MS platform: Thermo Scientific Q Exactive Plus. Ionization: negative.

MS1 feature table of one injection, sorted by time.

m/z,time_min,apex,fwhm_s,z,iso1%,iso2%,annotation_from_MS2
279.109,12.46,1.4e6,3,1,8,6,
116.928,12.46,1.2e6,3,-,-,-,
311.223,12.48,1.2e6,4,1,19,-,C18H31O4-
417.095,12.48,1.2e6,3,1,15,-,
459.202,12.49,2.0e6,3,1,26,5,
554.348,12.50,5.2e6,3,1,37,7,
506.348,12.50,2.6e6,3,1,34,6,C29H48NO6-
481.317,12.50,1.3e6,3,1,28,5,
313.238,12.52,4.6e6,3,1,19,2,
112.986,12.52,2.1e6,4,-,-,-,
479.247,12.56,1.2e6,3,1,29,2,
465.322,12.57,4.1e6,3,1,30,-,
437.291,12.59,2.0e6,3,1,27,5,
455.247,12.61,2.3e6,3,1,27,16,
435.275,12.62,1.1e7,3,1,27,-,C25H39O6-
506.348,12.62,4.0e6,3,1,32,6,
389.269,12.62,1.4e6,3,1,25,-,
239.129,12.66,2.5e6,3,1,13,-,C13H19O4-
383.077,12.68,1.7e6,3,1,21,-,C20H15O8-
507.101,12.72,1.2e6,4,1,17,-,
459.202,12.73,1.6e7,3,1,27,5,
112.986,12.73,2.9e6,23,1,2,-,
190.929,12.73,1.2e6,35,1,3,-,
313.238,12.74,2.1e7,3,1,19,2,
398.255,12.74,2.1e6,3,1,20,-,
363.218,12.74,1.4e6,3,1,20,-,C21H31O5-
194.082,12.76,3.3e6,4,1,11,-,
101.981,12.76,1.4e6,10,-,-,-,
741.146,12.79,1.7e6,3,1,42,11,
489.130,12.84,1.8e6,3,1,19,-,
785.195,12.84,1.5e6,3,1,44,12,
435.275,12.86,1.5e6,3,1,28,-,C25H39O6-
913.533,12.88,1.5e6,3,1,52,17,
495.333,12.90,2.0e6,3,1,29,4,
449.327,12.90,2.0e6,3,1,30,5,C27H45O5-
383.328,12.95,2.0e6,3,1,23,-,
553.143,12.95,1.5e6,3,1,20,-,
438.263,12.99,3.2e6,3,1,21,-,
309.207,12.99,1.3e6,3,1,21,-,C18H29O4-
437.290,13.00,1.9e8,4,1,28,5,
783.600,13.00,1.6e8,4,1,53,15,
391.284,13.00,2.2e7,4,1,27,4,
805.583,13.00,6.4e6,5,1,51,16,
87.178,13.00,4.1e6,3,-,-,-,
476.301,13.00,3.7e6,6,1,29,5,
116.928,13.00,2.4e6,4,-,-,-,
87.177,13.00,1.3e6,3,-,-,-,
87.066,13.01,7.8e6,3,-,-,-,
554.279,13.01,3.5e6,3,1,35,6,
87.065,13.01,2.5e6,3,-,-,-,
454.280,13.01,1.5e6,4,-,-,-,
827.664,13.02,2.6e6,2,1,56,18,
497.294,13.02,1.9e6,4,1,34,6,
481.353,13.04,1.0e7,3,1,32,5,
617.155,13.04,1.2e6,3,1,22,-,
459.273,13.05,2.6e6,5,1,29,4,C25H40NaO6-
538.354,13.06,1.3e6,3,1,41,8,C33H48NO5-
315.254,13.08,3.0e6,3,1,18,-,
553.143,13.08,1.1e6,3,1,20,3,
116.929,13.10,1.4e6,4,-,-,-,
476.278,13.11,3.2e6,4,1,25,4,
112.986,13.12,2.9e6,8,-,-,-,
533.120,13.13,4.8e6,3,1,18,2,
415.281,13.16,8.4e6,3,1,23,3,C21H39N2O6-
265.148,13.19,4.9e6,4,1,12,4,
116.928,13.19,1.4e6,9,-,-,-,
481.353,13.20,1.1e7,4,1,31,6,
597.133,13.20,3.8e6,3,1,20,3,
112.986,13.20,3.1e6,12,-,-,-,
309.153,13.20,1.5e6,4,1,18,4,
499.310,13.22,2.3e6,5,1,32,4,
449.327,13.23,4.6e6,3,1,30,5,
495.333,13.23,3.3e6,3,1,30,6,C28H47O7-
661.145,13.26,1.9e6,3,1,24,-,
452.278,13.29,4.8e6,3,1,24,4,
271.228,13.32,9.6e6,2,1,17,2,
533.120,13.32,1.2e6,5,1,19,3,
597.132,13.34,3.9e6,5,-,-,-,
540.331,13.34,2.8e6,3,1,26,5,
295.228,13.35,2.9e6,2,1,19,2,
116.928,13.35,1.4e6,6,-,-,-,
112.986,13.37,3.5e6,3,-,-,-,
481.353,13.38,9.8e6,3,1,31,6,
520.364,13.38,1.1e6,3,1,33,6,
661.145,13.38,3.6e6,5,1,23,4,
700.156,13.39,1.2e6,5,1,26,4,
429.297,13.41,4.4e6,3,1,24,3,
725.157,13.43,1.8e6,5,-,-,-,
124.002,13.45,1.3e6,5,1,3,-,
764.190,13.46,1.2e6,5,1,27,6,
233.155,13.47,3.9e6,3,1,16,1,
499.310,13.48,1.7e6,5,1,31,4,
537.328,13.54,1.3e6,4,1,29,6,
297.243,13.58,1.7e7,2,1,20,2,
365.231,13.58,1.4e6,2,1,22,-,
661.145,13.58,1.2e6,2,1,23,4,
328.249,13.59,5.0e6,3,1,19,2,C18H34NO4-
366.265,13.62,1.8e6,3,1,23,-,
725.158,13.62,1.2e6,4,1,24,5,
285.244,13.62,4.4e6,3,1,18,2,C17H33O3-
